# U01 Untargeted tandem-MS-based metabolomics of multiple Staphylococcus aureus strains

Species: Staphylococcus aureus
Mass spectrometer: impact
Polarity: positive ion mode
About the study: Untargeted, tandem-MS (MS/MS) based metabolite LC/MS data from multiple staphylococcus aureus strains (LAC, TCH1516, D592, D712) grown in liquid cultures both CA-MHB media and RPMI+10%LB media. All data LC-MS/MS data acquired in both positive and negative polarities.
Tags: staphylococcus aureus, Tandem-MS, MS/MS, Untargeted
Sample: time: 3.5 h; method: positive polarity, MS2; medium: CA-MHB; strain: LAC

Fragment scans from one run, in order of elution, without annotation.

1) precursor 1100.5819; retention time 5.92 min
ProductMz:
1085.5548 1084.5549 1083.5531 1055.5553 926.4910 719.3400 676.3727 609.3395 583.3217 365.2171 344.1787 337.2212 245.1162 227.1025
Intensity:
20.1 62.6 100.0 5.2 6.3 5.4 5.7 9.1 10.7 9.8 18.1 10.2 6.7 5.4

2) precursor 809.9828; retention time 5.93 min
ProductMz:
638.3514 474.2775 473.2712 376.2296 361.1921 360.1924 344.1763 342.1837 263.1410 245.1182 244.1254 230.1113 229.1487 211.1410
Intensity:
11.5 22.6 100.0 18.7 10.9 42.5 16.1 10.9 15.1 15.8 28.1 11.7 18.3 11.3

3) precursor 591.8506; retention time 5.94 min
ProductMz:
474.2728 473.2756 377.2218 376.2204 342.1803 310.2114 279.1704 245.1274 217.1325 211.1426 183.1479 155.0804 127.0838 120.0792
Intensity:
28.6 100.0 19.8 36.0 25.1 32.3 21.0 43.2 48.9 69.4 43.0 36.7 25.0 32.7

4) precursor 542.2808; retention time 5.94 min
ProductMz:
475.2202 399.2027 365.2175 337.2196 312.1527 284.1623 245.1250 240.1685 217.1337 213.0854 187.1071 183.1481 155.0807 136.0734
Intensity:
24.9 20.0 25.5 46.1 71.0 20.1 20.1 19.0 37.3 100.0 17.6 55.5 28.1 38.2

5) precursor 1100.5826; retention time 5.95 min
ProductMz:
1086.5690 1085.5615 1084.5613 1083.5593 1055.5598 926.5066 839.4260 719.3400 609.3360 583.3258 577.3018 365.2151 344.1800 337.2239
Intensity:
5.5 18.9 54.7 100.0 4.6 5.2 5.2 7.7 9.6 4.3 5.4 10.0 19.2 6.2

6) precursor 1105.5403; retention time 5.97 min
ProductMz:
1105.5389 1086.5728 1085.5577 1084.5601 991.5573 926.5038 840.4330 638.3515 583.3243 577.2969 365.2170 344.1803 229.1508 227.1028
Intensity:
100.0 3.9 9.2 9.8 1.6 1.9 1.6 1.3 3.3 1.7 1.7 7.8 1.7 2.9

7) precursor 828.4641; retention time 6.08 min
ProductMz:
811.4541 810.4551 474.2766 473.2750 376.2214 360.1866 356.1955 338.1857 328.2009 310.1893 279.1673 245.1269 229.1306
Intensity:
6.4 15.7 23.8 100.0 9.7 4.1 4.9 5.8 6.6 8.8 5.6 5.9 8.9

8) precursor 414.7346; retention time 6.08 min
ProductMz:
256.0945 239.1167 229.1303 211.0841 209.1299 204.1213 200.0759 199.0741 182.0610 181.0651 172.0459 171.0778 171.0420 120.0787
Intensity:
15.3 7.1 6.4 6.1 12.7 5.5 8.3 80.5 7.8 15.8 12.6 5.2 100.0 13.7

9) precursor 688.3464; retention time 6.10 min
ProductMz:
461.1964 460.1924 364.1472 363.1446 336.1515 335.1482 327.2081 326.2047 268.0665 250.0520 229.1552 212.1455 211.1427 183.1483
Intensity:
7.6 14.4 21.6 96.6 25.6 100.0 8.2 24.5 26.0 9.8 12.2 12.5 89.8 82.7

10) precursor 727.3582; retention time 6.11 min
ProductMz:
500.2103 499.2027 437.1932 403.1558 402.1556 375.1625 374.1577 326.2060 307.0811 229.1553 212.1457 211.1434 183.1470
Intensity:
6.0 11.2 11.0 17.6 47.4 23.4 100.0 28.5 6.4 4.4 6.3 42.6 46.2

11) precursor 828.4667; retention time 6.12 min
ProductMz:
811.4543 810.4531 474.2758 473.2735 437.1933 376.2165 356.1888 338.1830 328.2061 310.1897 279.1685 245.1237 229.1507 197.1612
Intensity:
9.5 15.6 17.5 100.0 33.7 10.7 9.1 12.6 8.2 23.4 10.8 8.8 6.9 6.6

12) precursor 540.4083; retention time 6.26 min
ProductMz:
537.2009 310.3144 299.3330 299.3061 283.2801 282.2773 281.2960 279.1528 254.2500 223.0574 197.1705 125.0999 102.0901
Intensity:
4.5 4.7 5.9 15.7 33.7 100.0 9.7 4.2 4.2 4.0 4.1 5.1 4.4

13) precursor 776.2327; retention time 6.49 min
ProductMz:
445.1132 430.0891 429.0900 371.1013 359.0299 357.0676 356.0718 355.0701 341.0194 299.0641 285.0080 281.0506 267.0008 223.0624
Intensity:
10.7 10.2 18.6 29.4 22.7 15.3 27.0 100.0 13.6 24.0 12.5 20.7 10.8 30.8

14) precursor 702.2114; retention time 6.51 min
ProductMz:
429.0900 371.0992 359.0283 357.0692 356.0706 355.0690 341.0170 300.0607 299.0598 285.0090 281.0486 266.9992 225.0424 223.0625
Intensity:
16.8 20.5 25.2 18.4 21.9 100.0 19.9 13.1 46.0 28.8 23.0 16.9 18.1 43.7

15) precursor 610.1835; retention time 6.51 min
ProductMz:
418.9918 400.9832 357.0656 356.0698 355.0671 300.0656 299.0624 286.0044 285.0095 281.0486 266.9973 239.0927 221.0829 167.0523
Intensity:
13.7 14.0 18.6 40.1 100.0 15.4 43.8 10.8 24.4 26.3 12.6 28.8 17.2 11.5

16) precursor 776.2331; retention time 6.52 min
ProductMz:
429.0868 372.1013 371.1011 359.0275 357.0676 356.0698 355.0685 341.0130 299.0602 297.0807 285.0078 281.0494 266.9962 223.0622
Intensity:
17.5 10.0 28.0 28.9 14.1 35.2 100.0 16.6 41.8 12.3 17.4 18.8 10.1 26.8

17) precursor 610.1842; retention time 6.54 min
ProductMz:
418.9896 415.0335 400.9825 357.0697 356.0681 355.0675 300.0682 299.0600 285.0125 281.0481 266.9971 239.0926 221.0830 167.0532
Intensity:
14.0 11.1 16.2 21.3 26.4 100.0 8.2 26.7 28.5 18.8 14.7 39.2 15.4 9.1

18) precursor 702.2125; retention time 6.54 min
ProductMz:
429.0882 372.1012 371.0991 359.0259 357.0669 356.0698 355.0688 341.0145 300.0609 299.0591 286.0096 285.0088 281.0502 223.0637
Intensity:
21.3 12.0 22.0 61.8 24.5 33.8 100.0 31.5 18.4 42.8 12.9 19.6 12.4 41.7

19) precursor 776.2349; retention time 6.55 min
ProductMz:
429.0790 373.0891 371.0980 359.0256 357.0636 356.0672 355.0669 341.0172 299.0614 285.0074 281.0484 225.0415 223.0615 167.0523
Intensity:
12.2 10.1 28.2 32.8 12.5 29.2 100.0 21.0 32.0 18.1 16.9 9.9 25.9 9.2

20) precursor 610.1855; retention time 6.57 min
ProductMz:
418.9976 401.9868 400.9855 357.0613 356.0664 355.0679 299.0625 285.0096 281.0523 266.9980 239.0922 221.0816 167.0541 149.0439
Intensity:
10.8 7.9 8.8 10.9 26.9 100.0 29.8 29.4 14.2 20.7 33.2 19.6 11.2 14.8

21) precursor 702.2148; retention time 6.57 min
ProductMz:
429.0884 371.1002 359.0299 357.0694 356.0695 355.0700 341.0156 299.0580 285.0079 281.0482 266.9966 225.0422 223.0624 167.0552
Intensity:
22.8 17.5 21.9 15.0 16.4 100.0 19.9 28.4 25.8 10.9 8.2 22.0 47.6 9.9

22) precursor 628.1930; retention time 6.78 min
ProductMz:
372.1006 371.1023 359.0242 357.0659 356.0681 355.0689 341.0143 300.0639 299.0621 285.0071 281.0522 266.9994 225.0417 223.0620
Intensity:
10.2 17.4 15.0 17.8 23.2 100.0 10.7 16.1 45.5 31.1 12.4 27.3 24.7 49.0

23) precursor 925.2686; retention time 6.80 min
ProductMz:
445.1158 431.0897 430.0856 429.0864 372.0999 371.1006 359.0245 357.0658 356.0691 355.0681 341.0179 299.0605 281.0511 223.0627
Intensity:
21.2 13.5 15.3 27.9 13.6 46.1 29.4 17.2 35.5 100.0 10.7 24.5 11.9 16.0

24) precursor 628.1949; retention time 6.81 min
ProductMz:
429.0853 371.1035 359.0281 357.0702 356.0696 355.0697 341.0190 299.0614 285.0087 281.0500 266.9989 225.0417 224.0632 223.0632
Intensity:
9.7 15.1 19.9 12.2 28.2 100.0 11.0 42.0 34.6 19.6 23.0 31.0 11.4 54.3

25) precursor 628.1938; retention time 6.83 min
ProductMz:
373.0911 371.1002 359.0242 357.0665 356.0666 355.0705 341.0161 299.0616 285.0100 281.0499 266.9983 225.0429 223.0631 207.0305
Intensity:
11.9 16.0 24.2 18.7 38.9 100.0 12.2 46.0 43.2 23.5 19.6 22.0 59.3 12.6

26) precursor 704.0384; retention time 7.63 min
ProductMz:
645.0145 644.0075 602.0228 440.9854 434.1039 425.8136 415.1151 377.9129 374.0141 306.0192 295.0774 243.2420 150.9753 120.0814
Intensity:
16.1 100.0 15.3 5.6 4.8 5.1 5.2 5.7 5.1 4.9 5.1 5.1 6.1 6.0

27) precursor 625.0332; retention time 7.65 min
ProductMz:
623.0312 622.0284 558.0159 540.0062
Intensity:
29.3 100.0 4.1 13.7

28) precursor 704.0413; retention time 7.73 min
ProductMz:
695.9526 685.9720 645.0168 644.0106 643.9161 613.6699 536.2202 481.8769 390.8406 364.8647 242.1024 176.0653
Intensity:
6.6 5.5 13.4 100.0 7.2 5.1 8.5 5.3 8.0 6.4 6.4 5.1

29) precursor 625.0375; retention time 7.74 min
ProductMz:
623.0306 622.0292 540.0057 477.9892
Intensity:
28.3 100.0 13.2 4.8

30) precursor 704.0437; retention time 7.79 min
ProductMz:
685.8788 659.9910 645.0200 644.0118 643.9078 619.9846 602.0161 534.7513 525.8899 458.9091 416.7242 343.8824 233.2133 218.9252
Intensity:
5.4 6.3 25.1 100.0 6.0 5.4 6.6 5.9 7.5 5.7 5.4 6.0 5.8 5.8

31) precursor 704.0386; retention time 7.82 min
ProductMz:
678.7607 645.0147 644.0099 602.0235 557.0314
Intensity:
4.3 19.2 100.0 6.2 4.0

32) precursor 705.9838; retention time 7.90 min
ProductMz:
705.9865 668.8889 645.0092 644.0126 622.0229 602.0245 533.8922 465.2433 464.8053 444.8807 292.9545 175.0347 84.9586
Intensity:
16.2 4.1 25.1 100.0 9.4 8.6 4.2 4.9 4.6 4.1 4.6 5.0 4.2

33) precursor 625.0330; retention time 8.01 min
ProductMz:
623.0330 622.0297 558.0180 540.0068 477.9898
Intensity:
29.8 100.0 4.3 12.7 4.6

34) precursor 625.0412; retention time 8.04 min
ProductMz:
623.0313 622.0280 540.0035 477.9895
Intensity:
29.6 100.0 12.4 5.2

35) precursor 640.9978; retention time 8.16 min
ProductMz:
602.0170 582.0240 518.0153 483.8535 453.8900 446.8636 416.9714 384.8887 311.9714 256.9890
Intensity:
100.0 15.9 26.3 16.2 14.9 14.9 15.1 14.7 19.6 15.5

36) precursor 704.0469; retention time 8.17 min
ProductMz:
685.9672 645.0078 644.0130 602.0226 310.1853 84.0768
Intensity:
6.3 17.5 100.0 5.3 5.2 6.2

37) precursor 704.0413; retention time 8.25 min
ProductMz:
645.0117 644.0088 602.0139 521.6709 418.9363 336.0533 330.8534 245.1362 82.9492
Intensity:
13.9 100.0 4.4 4.7 5.0 4.2 4.7 4.6 4.2

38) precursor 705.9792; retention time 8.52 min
ProductMz:
705.9861 645.0119 644.0078 622.0312 602.0331 498.9269 204.0571
Intensity:
19.8 24.3 100.0 4.7 13.1 4.4 5.2

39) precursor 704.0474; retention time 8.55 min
ProductMz:
686.0195 645.0201 644.0082 622.0183 602.0265 290.9795
Intensity:
4.5 25.9 100.0 4.1 6.9 4.4

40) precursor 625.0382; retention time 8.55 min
ProductMz:
623.0319 622.0292 558.0154 540.0057 477.9889
Intensity:
30.5 100.0 4.3 13.0 4.4

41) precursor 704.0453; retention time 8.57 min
ProductMz:
645.0145 644.1819 644.0067 606.9408 602.0264 529.1652 512.2817 84.9566 83.0589
Intensity:
23.7 4.6 100.0 5.3 17.3 4.2 4.3 7.0 6.2

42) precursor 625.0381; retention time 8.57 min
ProductMz:
623.0308 622.0276 558.0156 540.0049 477.9880
Intensity:
30.6 100.0 5.4 12.0 4.7

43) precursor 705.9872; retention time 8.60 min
ProductMz:
705.9825 645.0157 644.0145 602.0212 600.9548
Intensity:
21.1 16.5 100.0 10.7 4.1

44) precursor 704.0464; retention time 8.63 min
ProductMz:
645.0164 644.0125 602.0245 523.8073 476.7937 384.8842 370.9727 344.8927
Intensity:
15.0 100.0 11.1 4.1 4.7 4.1 5.0 4.1

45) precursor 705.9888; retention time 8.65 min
ProductMz:
705.9886 689.9918 659.9590 645.0216 644.0182 622.0441 603.0295 602.0319 560.6526 528.6889 452.9126 354.7672 314.8631 171.1217
Intensity:
16.3 4.8 5.1 18.7 100.0 7.6 7.1 17.8 4.9 5.2 5.4 4.9 6.8 5.7

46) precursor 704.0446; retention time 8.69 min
ProductMz:
645.0234 644.0144 643.9164 622.0275 602.0302 492.0173 268.9452
Intensity:
20.0 100.0 4.4 4.1 7.0 4.2 5.5

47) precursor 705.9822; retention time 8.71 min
ProductMz:
705.9822 664.3440 645.0161 644.0130 622.0400 602.0800 602.0173 587.8880 582.9894 523.6683 511.8541 296.9207
Intensity:
25.8 4.1 21.0 100.0 10.3 4.0 7.9 4.2 4.2 4.0 5.0 4.4

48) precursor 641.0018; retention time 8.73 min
ProductMz:
602.0455 602.0156 582.0223 562.0042 542.0029 464.8270 455.9918 435.9968 398.9545 392.8536 367.1611 331.2129 327.9713 176.0600
Intensity:
97.5 100.0 56.8 46.7 41.6 50.8 53.3 40.1 58.9 44.7 42.1 39.1 40.6 43.7

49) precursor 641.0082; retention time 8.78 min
ProductMz:
603.0092 602.0231 521.8527 477.2289 435.8636 416.8514 249.0815
Intensity:
20.3 100.0 20.8 18.5 18.2 23.8 18.7

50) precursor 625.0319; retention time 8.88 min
ProductMz:
623.0330 622.0298 540.0060 477.9900
Intensity:
28.4 100.0 12.1 5.0

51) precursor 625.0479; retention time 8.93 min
ProductMz:
623.0320 622.0286 540.0049 477.9901
Intensity:
29.2 100.0 10.5 4.6

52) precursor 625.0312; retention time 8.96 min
ProductMz:
623.0312 622.0281 558.0164 540.0047
Intensity:
29.6 100.0 4.1 12.8

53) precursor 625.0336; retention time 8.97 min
ProductMz:
623.0309 622.0274 558.0153 540.0051 477.9862
Intensity:
28.0 100.0 4.0 13.2 5.1
